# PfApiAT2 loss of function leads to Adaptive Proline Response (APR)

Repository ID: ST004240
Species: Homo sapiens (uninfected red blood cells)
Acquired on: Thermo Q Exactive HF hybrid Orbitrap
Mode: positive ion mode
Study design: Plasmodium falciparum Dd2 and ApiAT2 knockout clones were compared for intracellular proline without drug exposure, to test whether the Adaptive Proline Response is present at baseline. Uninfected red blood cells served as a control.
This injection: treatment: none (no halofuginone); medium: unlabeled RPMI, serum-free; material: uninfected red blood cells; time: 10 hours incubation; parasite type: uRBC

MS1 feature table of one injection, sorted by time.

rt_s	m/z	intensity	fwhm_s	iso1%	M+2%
124	115.076	6.6e5	7	-	-
124	254.211	6.5e5	3	-	-
124	317.112	5.9e5	3	-	-
124	97.065	5.6e5	7	-	-
124	137.096	5.6e5	6	-	-
124	237.148	5.6e5	3	-	-
124	296.258	5.5e5	2	-	-
124	127.075	5.3e5	3	-	-
124	235.154	4.7e5	2	-	-
124	172.133	4.6e5	3	-	-
124	155.046	4.6e5	2	-	-
124	359.123	4.6e5	2	-	-
124	283.117	4.5e5	3	-	-
124	298.273	4.4e5	2	-	-
124	583.255	4.4e5	4	54	-
124	139.111	4.3e5	7	-	-
124	373.138	4.2e5	2	-	-
124	390.284	4.0e5	2	-	-
124	182.081	3.9e5	3	-	-
124	151.111	3.9e5	4	-	-
124	645.290	3.9e5	2	-	-
124	223.133	3.7e5	4	-	-
124	377.044	3.7e5	2	-	-
124	313.237	3.6e5	2	-	-
124	177.127	3.6e5	2	-	-
124	119.086	3.5e5	3	-	-
124	147.117	3.3e5	2	-	-
124	363.192	3.3e5	2	-	-
124	375.118	3.2e5	2	-	-
124	81.070	3.2e5	3	-	-
124	183.138	3.1e5	2	-	-
124	186.149	3.1e5	2	-	-
124	151.148	3.1e5	2	-	-
124	325.200	3.1e5	3	-	-
124	294.242	2.9e5	2	-	-
124	407.181	2.9e5	2	-	-
124	450.202	2.8e5	5	-	-
124	273.184	2.8e5	2	-	-
124	253.143	2.7e5	6	-	-
124	180.102	2.7e5	4	-	-
124	171.101	2.6e5	8	-	-
124	149.132	2.6e5	2	-	-
124	129.091	2.6e5	2	-	-
124	512.202	2.5e5	2	-	-
124	97.101	2.5e5	2	-	-
124	233.153	2.4e5	3	-	-
124	185.117	2.4e5	8	-	-
124	163.133	2.6e6	2	-	-
124	328.320	2.2e6	2	18	-
124	361.139	2.1e6	3	19	-
124	216.195	2.0e6	2	13	-
124	212.092	1.9e6	4	10	-
124	300.289	1.6e6	2	18	-
124	468.389	1.6e6	2	23	-
124	147.931	1.6e6	2	-	-
124	424.362	1.6e6	2	25	-
124	149.931	1.4e6	2	-	-
124	488.358	1.3e6	2	21	-
124	256.096	1.2e6	2	18	49
124	212.164	1.2e6	2	-	-
124	438.378	1.2e6	2	23	-
124	482.404	1.1e6	2	29	-
124	377.170	1.1e6	2	26	-
124	512.415	1.1e6	2	21	-
124	200.164	9.8e5	2	-	-
124	190.957	9.8e5	2	-	-
124	347.242	9.4e5	2	16	-
124	444.331	9.4e5	2	33	-
124	167.106	9.4e5	5	-	-
124	188.957	8.6e5	2	-	-
124	179.143	8.6e5	2	-	-
124	528.234	8.6e5	2	28	-
124	251.164	8.3e5	3	18	-
124	532.384	8.3e5	2	29	-
124	452.394	8.0e5	2	-	-
124	155.106	7.8e5	3	-	-
124	496.420	7.3e5	2	33	-
124	121.101	7.3e5	3	-	-
124	109.065	6.9e5	3	-	-
124	526.431	6.9e5	2	35	-
124	533.280	6.6e5	2	45	-
124	95.086	6.4e5	2	-	-
124	230.102	6.3e5	3	-	-
124	161.132	6.3e5	2	-	-
124	141.091	6.2e5	6	-	-
124	153.091	6.1e5	7	-	-
124	198.149	6.0e5	2	-	-
124	363.310	5.0e5	2	-	-
124	383.366	4.7e5	2	-	-
124	319.128	4.4e5	3	-	-
124	293.210	4.4e5	2	-	-
124	329.232	4.4e5	2	-	-
124	153.054	4.3e5	2	-	-
124	240.195	4.3e5	2	-	-
124	576.410	4.2e5	2	-	-
124	377.134	4.2e5	3	-	-
124	133.101	4.0e5	2	-	-
124	240.086	4.0e5	3	-	-
124	283.107	3.8e5	2	-	-
124	217.107	3.8e5	5	-	-
124	440.357	3.7e5	2	-	-
124	311.221	3.7e5	2	-	-
124	241.143	3.6e5	3	-	-
124	272.222	3.6e5	2	-	-
124	295.226	3.5e5	2	-	-
124	230.175	3.5e5	2	-	-
124	217.162	3.5e5	2	-	-
124	245.138	3.3e5	3	-	-
124	169.122	3.3e5	3	-	-
124	285.169	3.3e5	3	-	-
124	194.081	3.2e5	3	-	-
124	258.206	3.1e5	2	-	-
124	221.153	3.1e5	3	-	-
124	407.144	2.9e5	2	-	-
124	353.047	2.9e5	2	-	-
124	249.148	2.9e5	4	-	-
124	85.065	2.9e5	3	-	-
124	584.472	2.9e5	2	-	-
124	195.088	2.8e5	2	-	-
124	396.331	2.8e5	2	-	-
124	197.117	2.8e5	6	-	-
124	215.164	2.7e5	2	-	-
124	458.347	2.7e5	2	-	-
124	407.336	2.7e5	2	-	-
124	363.154	2.5e5	3	-	-
124	269.174	2.4e5	15	-	-
124	353.214	2.4e5	2	-	-
124	265.143	2.4e5	7	-	-
124	283.144	2.3e5	3	-	-
124	201.112	2.3e5	4	-	-
124	502.373	2.3e5	2	-	-
124	546.399	2.3e5	2	-	-
124	397.382	1.5e6	2	29	-
124	700.571	9.5e5	2	38	-
124	211.133	7.6e5	5	-	-
124	107.070	5.7e5	3	-	-
124	682.559	5.6e5	2	47	-
124	540.446	5.6e5	2	-	-
124	89.060	4.0e5	3	-	-
124	229.180	3.9e5	2	-	-
124	355.330	3.8e5	2	-	-
124	209.153	3.8e5	10	-	-
124	360.060	3.8e5	2	-	-
124	149.096	3.7e5	4	-	-
124	107.086	3.5e5	4	-	-
124	73.065	3.3e5	3	-	-
124	229.143	2.8e5	3	-	-
124	302.102	2.6e5	3	-	-
124	570.456	2.6e5	2	-	-
124	242.211	2.2e6	2	14	-
124	207.159	1.0e6	3	-	-
124	227.211	3.6e5	2	-	-
124	556.441	2.7e5	2	-	-
125	370.354	6.4e5	3	-	-
125	170.117	4.6e5	2	-	-
125	140.070	4.5e5	9	-	-
125	520.508	4.7e5	3	-	-
125	186.211	3.0e5	2	-	-
125	184.073	9.5e5	2	-	-
125	215.088	2.6e5	4	-	-
125	230.140	1.0e6	14	17	-
126	214.099	2.8e5	3	-	-
126	186.212	3.8e5	5	-	-
127	74.096	6.8e5	1	-	-
127	214.079	2.6e5	8	-	-
127	196.060	2.7e5	11	-	-
127	214.079	2.5e5	5	-	-
128	147.076	2.9e5	14	-	-
128	164.092	2.6e5	21	-	-
128	146.081	3.0e5	23	-	-
128	263.069	4.5e5	7	13	-
128	227.033	2.9e5	11	-	-
129	83.060	3.0e5	8	-	-
129	336.052	2.4e5	7	-	-
129	253.054	2.4e5	7	-	-
130	74.096	7.9e5	3	-	-
130	182.019	3.9e5	6	-	-
130	160.023	3.0e5	11	-	-
130	80.948	4.1e5	16	-	-
130	113.035	2.6e5	8	-	-
130	130.159	2.3e6	9	-	-
130	174.051	1.9e6	12	7	-
130	284.331	1.6e6	8	24	-
130	363.237	7.0e5	5	17	-
130	338.049	6.4e5	3	-	-
130	145.060	5.8e5	8	-	-
130	462.349	5.7e5	15	-	-
130	340.046	4.9e5	5	-	-
130	444.056	4.6e5	2	-	-
130	446.053	4.4e5	2	-	-
130	232.069	3.7e5	4	-	-
130	550.628	3.5e5	8	50	-
130	448.050	3.4e5	3	-	-
130	187.218	3.2e5	5	22	-
130	166.097	3.2e5	16	-	-
130	83.576	2.9e5	7	-	-
130	713.064	2.9e5	3	-	-
130	499.056	2.7e5	2	-	-
131	128.046	2.9e5	11	-	-
133	429.372	3.3e5	14	-	-
